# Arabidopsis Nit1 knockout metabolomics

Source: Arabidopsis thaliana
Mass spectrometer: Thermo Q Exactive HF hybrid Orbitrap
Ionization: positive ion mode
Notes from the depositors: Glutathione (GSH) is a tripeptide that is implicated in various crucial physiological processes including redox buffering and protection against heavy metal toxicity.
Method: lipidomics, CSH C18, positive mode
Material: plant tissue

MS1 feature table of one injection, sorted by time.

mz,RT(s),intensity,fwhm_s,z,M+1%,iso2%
786.4927,108,2.5e6,3,1,50,11
674.4403,108,2.2e6,6,1,40,-
422.3117,109,5.7e5,3,1,17,-
149.0235,110,4.0e6,5,-,-,-
401.2843,111,4.3e5,3,1,36,-
744.4458,111,5.4e5,3,1,44,-
375.2686,112,6.7e5,3,1,32,-
812.5083,112,1.3e6,3,1,50,14
700.4559,112,1.0e6,6,1,39,-
715.4038,113,5.3e5,4,1,47,-
424.3638,113,4.4e5,3,1,23,-
380.3372,113,6.6e5,2,1,19,-
275.2584,113,3.7e5,3,1,13,-
336.3262,113,3.4e5,3,-,-,-
163.1330,113,1.5e6,52,-,-,-
523.2463,113,1.4e6,3,1,33,8
337.2012,113,9.3e5,3,1,24,-
529.3278,113,9.1e5,4,-,-,-
572.3955,113,7.6e5,3,1,56,17
336.3112,113,5.8e5,3,1,21,-
189.1123,113,3.6e5,3,-,-,-
125.5766,113,3.5e5,3,-,-,-
553.3277,113,3.3e5,3,1,49,-
435.2897,114,1.0e6,6,1,31,-
666.4350,114,6.1e5,3,1,39,-
141.0006,115,2.7e6,12,-,-,-
770.4614,117,1.4e6,3,1,37,9
792.4433,117,3.8e5,3,1,37,-
393.2793,118,7.3e5,4,1,26,-
820.4746,118,1.6e6,3,1,56,14
658.4089,118,4.2e5,7,1,34,-
629.2616,119,3.6e5,2,1,38,-
485.2903,119,1.2e6,3,1,29,6
652.4555,120,3.6e5,3,1,33,-
352.3213,120,3.5e5,4,1,27,-
639.4050,120,3.5e5,13,1,47,24
786.4927,120,2.0e6,3,1,43,10
808.4745,120,3.7e5,3,1,50,-
350.3268,121,5.7e5,6,1,22,-
377.2666,122,5.6e5,3,1,23,-
778.4277,122,3.9e5,3,-,-,-
715.4038,122,3.5e5,4,1,41,-
756.4454,123,2.4e6,3,1,39,14
259.2060,123,3.9e6,3,1,20,-
565.4047,124,2.5e6,2,1,44,-
678.4717,124,1.5e6,2,1,40,7
599.4104,124,1.3e6,10,-,-,-
617.4209,124,1.1e6,9,1,55,-
619.4359,124,9.7e5,2,1,46,14
726.4691,124,5.3e5,3,1,37,-
639.3781,124,4.3e5,3,1,39,-
700.4548,124,3.8e5,2,1,33,-
530.3484,124,1.2e6,3,1,36,7
507.2722,124,1.1e6,4,1,37,-
502.3167,124,6.8e5,3,1,29,-
485.2903,125,6.5e5,4,1,31,-
255.2321,127,7.4e5,3,1,16,-
300.2900,127,5.4e5,3,1,15,-
524.3719,127,4.8e5,3,1,31,-
634.4086,127,4.6e5,4,1,46,-
646.4842,127,4.3e5,4,1,56,18
379.2383,127,4.7e5,3,1,26,-
377.2665,129,2.1e6,2,1,23,-
360.3627,129,4.9e5,3,1,22,-
372.3111,129,4.8e5,3,1,23,-
662.4401,130,3.7e6,3,1,40,10
684.4222,130,1.0e6,3,1,36,8
706.4040,130,5.9e5,3,1,42,-
259.1476,130,4.7e5,26,-,-,-
600.4177,131,3.9e6,4,-,-,-
584.4186,131,2.6e6,3,1,24,4
565.4047,131,2.4e6,3,1,45,8
181.1224,131,1.1e6,3,1,10,-
522.3280,132,3.6e5,4,1,30,-
214.1020,132,1.1e6,60,-,-,-
507.2722,133,7.4e5,6,1,40,-
376.2637,133,6.2e5,3,-,-,-
485.2903,133,6.0e5,4,1,31,-
442.2780,133,3.5e5,2,-,-,-
650.4400,135,8.7e5,6,1,38,7
581.3997,135,8.2e5,3,1,46,-
260.2376,137,1.0e6,3,1,21,-
482.4057,137,3.8e5,3,1,37,-
664.3983,137,3.3e5,6,-,-,-
623.4078,137,3.8e6,3,1,48,9
801.4768,137,1.8e6,3,1,51,13
646.4840,137,8.3e5,3,1,43,11
438.3793,137,6.5e5,3,1,30,-
283.2058,137,4.8e5,2,2,27,-
796.5215,137,3.9e5,4,1,46,-
639.3788,137,3.8e5,2,-,-,-
214.0707,137,3.8e5,4,-,-,-
181.1224,138,3.9e6,3,1,11,-
394.3532,138,7.2e5,3,1,25,-
427.3033,138,6.9e5,4,1,25,-
350.3268,139,6.1e5,3,1,24,-
814.5237,139,2.6e6,3,1,46,14
702.4716,139,2.0e6,7,1,41,10
507.2723,139,1.2e6,2,1,27,-
410.2629,139,1.0e6,2,1,20,-
